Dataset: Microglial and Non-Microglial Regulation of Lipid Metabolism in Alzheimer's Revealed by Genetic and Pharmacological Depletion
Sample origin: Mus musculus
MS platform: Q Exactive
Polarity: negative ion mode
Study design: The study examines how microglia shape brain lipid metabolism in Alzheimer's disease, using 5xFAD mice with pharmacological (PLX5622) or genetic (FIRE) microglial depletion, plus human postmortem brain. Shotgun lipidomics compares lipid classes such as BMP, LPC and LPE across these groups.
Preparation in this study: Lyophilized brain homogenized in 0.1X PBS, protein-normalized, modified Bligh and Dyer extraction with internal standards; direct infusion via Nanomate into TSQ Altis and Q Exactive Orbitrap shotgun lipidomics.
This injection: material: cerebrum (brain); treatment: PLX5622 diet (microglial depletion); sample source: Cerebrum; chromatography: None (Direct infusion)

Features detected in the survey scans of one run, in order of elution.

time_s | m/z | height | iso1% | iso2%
18 | 837.580 | 1.3e4 | - | -
18 | 660.551 | 1.3e4 | - | -
18 | 716.962 | 1.2e4 | - | -
18 | 795.571 | 1.1e4 | - | -
18 | 610.956 | 7.2e3 | - | -
18 | 565.437 | 6.5e3 | - | -
18 | 813.582 | 6.4e3 | - | -
18 | 747.494 | 1.5e4 | - | -
18 | 645.447 | 1.4e4 | - | -
18 | 781.515 | 1.4e4 | - | -
18 | 693.416 | 7.6e3 | - | -
19 | 601.064 | 1.8e4 | - | -
19 | 817.533 | 1.4e4 | - | -
19 | 587.048 | 1.2e4 | - | -
19 | 657.484 | 1.2e4 | - | -
19 | 637.022 | 1.1e4 | - | -
19 | 762.519 | 1.1e4 | - | -
19 | 761.005 | 1.0e4 | - | -
19 | 776.940 | 9.4e3 | - | -
19 | 559.471 | 1.7e4 | - | -
19 | 732.975 | 1.4e4 | - | -
19 | 615.376 | 1.4e4 | - | -
19 | 593.285 | 1.3e4 | - | -
19 | 661.381 | 1.2e4 | - | -
19 | 666.343 | 9.1e3 | - | -
19 | 790.499 | 8.7e3 | - | -
19 | 775.022 | 8.0e3 | - | -
20 | 679.069 | 1.0e4 | - | -
20 | 745.500 | 9.5e3 | - | -
20 | 724.448 | 9.1e3 | - | -
22 | 853.575 | 1.4e4 | - | -
22 | 613.082 | 1.2e4 | - | -
22 | 818.579 | 1.2e4 | - | -
22 | 729.560 | 1.1e4 | - | -
22 | 842.930 | 8.4e3 | - | -
22 | 690.942 | 7.4e3 | - | -
22 | 634.323 | 7.3e3 | - | -
22 | 872.535 | 7.2e3 | - | -
22 | 785.992 | 1.4e4 | - | -
23 | 721.962 | 1.8e4 | - | -
23 | 758.468 | 1.4e4 | - | -
23 | 618.376 | 1.3e4 | - | -
23 | 867.505 | 1.2e4 | - | -
23 | 621.420 | 1.1e4 | - | -
23 | 700.483 | 1.1e4 | - | -
23 | 770.950 | 1.0e4 | - | -
23 | 571.163 | 8.7e3 | - | -
23 | 774.998 | 1.6e4 | - | -
23 | 617.369 | 6.8e3 | - | -
24 | 624.951 | 1.5e4 | - | -
24 | 691.526 | 1.4e4 | - | -
24 | 645.448 | 1.3e4 | - | -
24 | 787.566 | 1.3e4 | - | -
24 | 675.075 | 1.3e4 | - | -
24 | 787.394 | 1.3e4 | - | -
24 | 696.478 | 1.2e4 | - | -
24 | 768.544 | 1.1e4 | - | -
24 | 836.941 | 1.1e4 | - | -
24 | 825.452 | 1.1e4 | - | -
24 | 831.593 | 1.1e4 | - | -
24 | 660.952 | 9.6e3 | - | -
24 | 702.469 | 5.2e3 | - | -
24 | 831.535 | 1.6e4 | - | -
24 | 872.635 | 1.6e4 | - | -
24 | 742.938 | 1.5e4 | - | -
24 | 606.377 | 1.4e4 | - | -
24 | 812.578 | 1.4e4 | - | -
24 | 692.941 | 1.3e4 | - | -
24 | 788.973 | 1.2e4 | - | -
24 | 899.526 | 1.2e4 | - | -
24 | 835.583 | 1.1e4 | - | -
24 | 772.396 | 9.8e3 | - | -
24 | 744.951 | 9.8e3 | - | -
24 | 714.469 | 9.7e3 | - | -
25 | 871.623 | 1.6e4 | - | -
25 | 713.030 | 1.4e4 | - | -
25 | 727.526 | 7.0e3 | - | -
26 | 751.525 | 9.9e3 | - | -
26 | 733.413 | 8.5e3 | - | -
26 | 678.622 | 8.2e3 | - | -
26 | 852.528 | 7.9e3 | - | -
26 | 659.944 | 1.8e4 | - | -
26 | 746.990 | 1.5e4 | - | -
26 | 645.387 | 1.5e4 | - | -
26 | 699.476 | 1.4e4 | 84 | -
26 | 690.387 | 1.3e4 | - | -
26 | 643.552 | 1.1e4 | - | -
26 | 724.447 | 1.0e4 | - | -
27 | 758.969 | 1.8e4 | - | -
28 | 841.566 | 1.6e4 | - | -
28 | 681.004 | 1.4e4 | - | -
28 | 808.984 | 7.9e3 | - | -
28 | 908.534 | 7.6e3 | - | -
29 | 860.524 | 1.8e4 | - | -
29 | 633.028 | 1.6e4 | - | -
29 | 629.095 | 1.6e4 | - | -
29 | 587.501 | 1.4e4 | - | -
29 | 722.504 | 1.4e4 | 73 | -
29 | 732.975 | 1.3e4 | - | -
29 | 810.943 | 1.3e4 | - | -
29 | 927.934 | 1.3e4 | - | -
29 | 776.940 | 1.1e4 | - | -
29 | 718.959 | 1.1e4 | - | -
29 | 730.545 | 1.0e4 | - | -
29 | 739.064 | 8.7e3 | - | -
29 | 606.377 | 1.4e4 | - | -
30 | 626.950 | 1.1e4 | - | -
30 | 787.852 | 1.0e4 | - | -
30 | 661.381 | 9.4e3 | - | -
30 | 988.841 | 9.1e3 | - | -
30 | 585.487 | 8.5e3 | - | -
31 | 804.535 | 1.5e4 | - | -
31 | 682.443 | 1.7e4 | - | -
31 | 747.495 | 1.5e4 | - | -
31 | 678.471 | 1.4e4 | - | -
31 | 912.565 | 1.3e4 | - | -
31 | 769.532 | 1.3e4 | - | -
32 | 730.978 | 1.7e4 | - | -
32 | 679.466 | 1.4e4 | - | -
32 | 633.330 | 1.2e4 | - | -
32 | 739.169 | 1.1e4 | - | -
33 | 823.543 | 1.7e4 | - | -
33 | 683.304 | 1.6e4 | - | -
33 | 665.349 | 1.4e4 | - | -
33 | 724.430 | 1.4e4 | - | -
33 | 660.386 | 1.3e4 | - | -
33 | 745.555 | 1.3e4 | - | -
33 | 727.526 | 1.2e4 | - | -
33 | 621.420 | 1.8e4 | - | -
33 | 801.545 | 1.4e4 | - | -
33 | 799.537 | 1.3e4 | - | -
33 | 877.624 | 1.2e4 | - | -
34 | 680.361 | 1.7e4 | - | -
34 | 877.587 | 1.2e4 | - | -
34 | 759.499 | 1.0e4 | - | -
34 | 651.038 | 1.7e4 | - | -
34 | 789.475 | 1.5e4 | - | -
34 | 758.386 | 1.4e4 | - | -
35 | 695.412 | 1.7e4 | - | -
35 | 865.570 | 1.6e4 | - | -
35 | 831.592 | 1.6e4 | - | -
35 | 759.009 | 1.6e4 | - | -
35 | 668.986 | 1.5e4 | - | -
35 | 902.545 | 1.4e4 | - | -
35 | 627.098 | 1.4e4 | - | -
35 | 691.526 | 1.4e4 | - | -
35 | 660.551 | 1.4e4 | - | -
35 | 866.588 | 1.4e4 | - | -
35 | 889.578 | 1.4e4 | - | -
35 | 751.525 | 1.3e4 | - | -
35 | 853.576 | 1.2e4 | - | -
35 | 612.097 | 1.1e4 | - | -
35 | 645.386 | 1.1e4 | - | -
35 | 899.526 | 9.3e3 | - | -
35 | 796.513 | 1.7e4 | - | -
35 | 634.335 | 1.6e4 | - | -
35 | 837.579 | 1.4e4 | - | -
35 | 714.469 | 1.4e4 | - | -
35 | 796.445 | 1.2e4 | - | -
36 | 782.432 | 1.2e4 | - | -
38 | 692.940 | 1.8e4 | - | -
38 | 823.543 | 1.7e4 | - | -
38 | 740.511 | 1.5e4 | - | -
38 | 624.951 | 1.4e4 | - | -
38 | 742.937 | 1.5e4 | - | -
38 | 559.471 | 1.3e4 | - | -
39 | 681.004 | 1.6e4 | - | -
40 | 822.524 | 1.6e4 | - | -
40 | 872.635 | 1.6e4 | - | -
40 | 787.394 | 1.5e4 | - | -
40 | 856.535 | 1.5e4 | - | -
40 | 821.854 | 1.2e4 | - | -
40 | 739.169 | 1.2e4 | - | -
40 | 606.377 | 1.2e4 | - | -
40 | 657.484 | 1.1e4 | - | -
40 | 683.305 | 1.1e4 | - | -
40 | 727.045 | 1.0e4 | - | -
40 | 659.945 | 1.4e4 | - | -
40 | 604.324 | 1.4e4 | - | -
40 | 983.844 | 1.3e4 | - | -
40 | 645.448 | 1.2e4 | - | -
41 | 615.079 | 1.2e4 | - | -
41 | 779.575 | 1.7e4 | - | -
41 | 847.529 | 1.3e4 | - | -
41 | 696.478 | 1.1e4 | - | -
42 | 768.954 | 1.2e4 | - | -
42 | 704.404 | 1.5e4 | - | -
42 | 856.505 | 1.3e4 | - | -
42 | 889.578 | 9.5e3 | - | -
43 | 789.475 | 1.7e4 | - | -
43 | 943.801 | 1.6e4 | - | -
43 | 745.500 | 1.6e4 | - | -
43 | 875.608 | 1.5e4 | - | -
43 | 782.432 | 1.5e4 | - | -
43 | 858.620 | 1.4e4 | - | -
43 | 665.349 | 1.3e4 | - | -
43 | 724.448 | 1.7e4 | - | -
43 | 644.385 | 1.6e4 | - | -
43 | 559.294 | 1.5e4 | - | -
43 | 730.978 | 1.4e4 | - | -
43 | 613.082 | 1.4e4 | - | -
43 | 599.067 | 1.3e4 | - | -
43 | 914.581 | 1.3e4 | - | -
43 | 797.514 | 7.6e3 | - | -
44 | 817.533 | 1.7e4 | - | -
44 | 727.526 | 1.1e4 | - | -
44 | 733.413 | 1.4e4 | - | -
44 | 680.361 | 1.3e4 | - | -
44 | 695.020 | 1.1e4 | - | -
45 | 601.360 | 1.6e4 | - | -
46 | 559.471 | 1.7e4 | - | -
46 | 645.447 | 1.5e4 | - | -
46 | 689.393 | 1.5e4 | - | -
46 | 701.528 | 1.4e4 | - | -
46 | 585.486 | 1.2e4 | - | -
46 | 905.515 | 1.2e4 | - | -
46 | 629.095 | 1.7e4 | - | -
47 | 596.469 | 1.8e4 | - | -
47 | 796.445 | 1.7e4 | - | -
47 | 725.049 | 1.6e4 | - | -
47 | 917.485 | 1.3e4 | - | -
47 | 908.535 | 1.3e4 | - | -
47 | 721.479 | 1.1e4 | - | -
48 | 683.305 | 1.7e4 | - | -
48 | 784.510 | 1.7e4 | - | -
48 | 724.448 | 1.4e4 | - | -
49 | 690.942 | 1.2e4 | - | -
49 | 702.469 | 9.3e3 | - | -
49 | 587.501 | 1.6e4 | - | -
49 | 770.527 | 1.5e4 | - | -
51 | 691.526 | 1.8e4 | - | -
51 | 973.548 | 1.4e4 | - | -
52 | 637.022 | 1.2e4 | - | -
53 | 746.970 | 1.4e4 | - | -
53 | 808.567 | 1.8e4 | - | -
53 | 717.524 | 1.8e4 | - | -
53 | 858.620 | 1.7e4 | - | -
53 | 737.056 | 1.6e4 | - | -
53 | 704.404 | 1.6e4 | - | -
53 | 661.545 | 1.6e4 | - | -
53 | 660.386 | 1.5e4 | - | -
53 | 844.560 | 1.5e4 | - | -
53 | 801.403 | 1.5e4 | - | -
53 | 695.020 | 1.4e4 | - | -
53 | 691.087 | 1.4e4 | - | -
53 | 617.329 | 1.4e4 | - | -
54 | 733.413 | 1.7e4 | - | -
54 | 591.182 | 9.9e3 | - | -
54 | 729.454 | 1.8e4 | - | -
54 | 590.950 | 1.4e4 | - | -
54 | 567.272 | 1.0e4 | - | -
55 | 856.605 | 1.7e4 | - | -
55 | 902.545 | 1.7e4 | - | -
55 | 645.448 | 1.6e4 | - | -
55 | 853.576 | 1.4e4 | - | -
55 | 740.382 | 1.7e4 | - | -
55 | 645.386 | 1.6e4 | - | -
55 | 739.438 | 1.6e4 | - | -
55 | 709.036 | 1.2e4 | - | -
56 | 743.540 | 1.7e4 | - | -
56 | 775.530 | 1.3e4 | - | -
58 | 782.532 | 1.8e4 | - | -
58 | 860.522 | 1.7e4 | - | -
58 | 826.548 | 1.4e4 | - | -
58 | 744.994 | 1.3e4 | - | -
58 | 971.939 | 1.2e4 | - | -
58 | 611.283 | 9.3e3 | - | -
59 | 882.848 | 1.7e4 | - | -
59 | 615.375 | 1.7e4 | - | -
59 | 801.544 | 1.7e4 | - | -
59 | 701.098 | 1.6e4 | - | -
59 | 746.970 | 1.5e4 | - | -
59 | 812.578 | 1.5e4 | - | -
59 | 668.986 | 1.4e4 | - | -
59 | 777.509 | 1.4e4 | - | -
59 | 721.478 | 1.3e4 | - | -
59 | 587.502 | 1.3e4 | - | -
59 | 937.804 | 1.3e4 | - | -
59 | 759.010 | 1.2e4 | - | -
59 | 655.118 | 1.2e4 | - | -
59 | 914.581 | 1.7e4 | - | -
59 | 682.444 | 1.7e4 | - | -
59 | 783.498 | 1.5e4 | - | -
59 | 993.924 | 1.5e4 | - | -
59 | 712.368 | 1.4e4 | - | -
59 | 937.938 | 1.3e4 | - | -
59 | 844.943 | 1.3e4 | - | -
60 | 599.067 | 1.3e4 | - | -
60 | 657.484 | 1.2e4 | - | -
60 | 670.983 | 1.2e4 | - | -
61 | 771.429 | 1.3e4 | - | -
61 | 986.931 | 8.8e3 | - | -
61 | 818.951 | 7.4e3 | - | -
62 | 713.030 | 1.6e4 | - | -
62 | 590.949 | 1.2e4 | - | -
62 | 720.955 | 1.1e4 | - | -
62 | 820.947 | 9.1e3 | - | -
63 | 894.941 | 1.5e4 | - | -
63 | 666.343 | 1.3e4 | - | -
63 | 749.075 | 1.1e4 | - | -
63 | 871.947 | 1.1e4 | - | -
63 | 679.069 | 1.0e4 | - | -
65 | 690.942 | 1.4e4 | - | -
65 | 612.097 | 1.2e4 | - | -
65 | 629.095 | 1.1e4 | - | -
65 | 889.577 | 8.3e3 | - | -
65 | 725.049 | 1.2e4 | - | -
65 | 842.503 | 1.2e4 | - | -
65 | 752.005 | 1.1e4 | - | -
65 | 711.531 | 9.9e3 | - | -
66 | 779.576 | 1.7e4 | - | -
66 | 908.638 | 1.7e4 | - | -
66 | 781.515 | 1.6e4 | - | -
66 | 703.095 | 1.4e4 | - | -
66 | 877.588 | 1.3e4 | - | -
66 | 792.970 | 1.1e4 | - | -
66 | 678.408 | 1.8e4 | - | -
66 | 736.438 | 1.8e4 | - | -
66 | 647.043 | 1.6e4 | - | -
66 | 957.786 | 1.5e4 | - | -
66 | 893.535 | 1.4e4 | - | -
66 | 759.534 | 1.4e4 | - | -
66 | 721.335 | 1.4e4 | - | -
66 | 882.847 | 1.3e4 | - | -
66 | 677.072 | 1.1e4 | - | -
66 | 729.541 | 1.1e4 | - | -
66 | 745.500 | 1.0e4 | - | -
67 | 581.512 | 1.7e4 | - | -
67 | 871.623 | 1.1e4 | - | -
68 | 755.576 | 1.5e4 | - | -
68 | 738.958 | 1.0e4 | - | -
69 | 902.545 | 1.6e4 | - | -
69 | 709.941 | 1.5e4 | - | -
69 | 751.526 | 1.5e4 | - | -
69 | 666.343 | 1.3e4 | - | -
70 | 701.529 | 1.4e4 | - | -
70 | 718.959 | 1.2e4 | - | -
70 | 858.620 | 1.2e4 | - | -
70 | 565.330 | 1.2e4 | - | -
70 | 908.922 | 1.3e4 | - | -
70 | 902.636 | 1.2e4 | - | -
70 | 587.502 | 1.2e4 | - | -
71 | 601.360 | 1.8e4 | - | -
71 | 721.461 | 1.7e4 | - | -
71 | 604.313 | 1.7e4 | - | -
71 | 693.622 | 1.6e4 | - | -
71 | 850.569 | 1.6e4 | - | -
71 | 675.939 | 1.5e4 | - | -
71 | 745.500 | 1.1e4 | - | -
71 | 740.382 | 1.6e4 | - | -
71 | 657.484 | 1.6e4 | - | -
71 | 704.405 | 1.5e4 | - | -
71 | 729.454 | 1.3e4 | - | -
71 | 645.448 | 1.3e4 | - | -
71 | 759.009 | 1.3e4 | - | -
71 | 877.624 | 1.2e4 | - | -
71 | 782.432 | 1.2e4 | - | -
71 | 775.530 | 1.2e4 | - | -
71 | 877.588 | 1.1e4 | - | -
72 | 793.499 | 1.6e4 | - | -
72 | 586.494 | 1.6e4 | - | -
72 | 777.509 | 1.6e4 | - | -
72 | 817.500 | 1.6e4 | - | -
72 | 703.516 | 1.5e4 | - | -
72 | 844.943 | 1.4e4 | - | -
72 | 725.936 | 1.3e4 | - | -
72 | 831.535 | 1.3e4 | - | -
72 | 796.482 | 1.8e4 | - | -
72 | 615.079 | 1.7e4 | - | -
72 | 751.072 | 1.5e4 | - | -
72 | 831.592 | 1.5e4 | - | -
72 | 608.363 | 1.3e4 | - | -
72 | 603.473 | 1.2e4 | - | -
72 | 759.499 | 1.0e4 | - | -
73 | 758.969 | 1.7e4 | - | -
73 | 693.713 | 1.6e4 | - | -
73 | 865.569 | 1.5e4 | - | -
73 | 795.570 | 1.4e4 | - | -
73 | 783.498 | 1.4e4 | - | -
73 | 749.075 | 9.3e3 | - | -
74 | 889.558 | 1.8e4 | - | -
74 | 737.056 | 1.4e4 | - | -
74 | 687.082 | 1.3e4 | - | -
74 | 817.532 | 1.2e4 | - | -
74 | 567.272 | 1.2e4 | - | -
74 | 740.425 | 8.3e3 | - | -
75 | 900.857 | 1.7e4 | - | -
75 | 746.990 | 1.5e4 | - | -
75 | 601.064 | 1.5e4 | - | -
75 | 717.524 | 1.5e4 | - | -
75 | 820.947 | 1.5e4 | - | -
75 | 714.469 | 1.3e4 | - | -
75 | 701.098 | 1.3e4 | - | -
76 | 986.931 | 1.1e4 | - | -
77 | 690.942 | 1.7e4 | - | -
77 | 943.801 | 1.3e4 | - | -
77 | 886.938 | 9.5e3 | - | -
77 | 624.278 | 1.8e4 | - | -
77 | 565.518 | 1.7e4 | - | -
77 | 603.372 | 1.7e4 | - | -
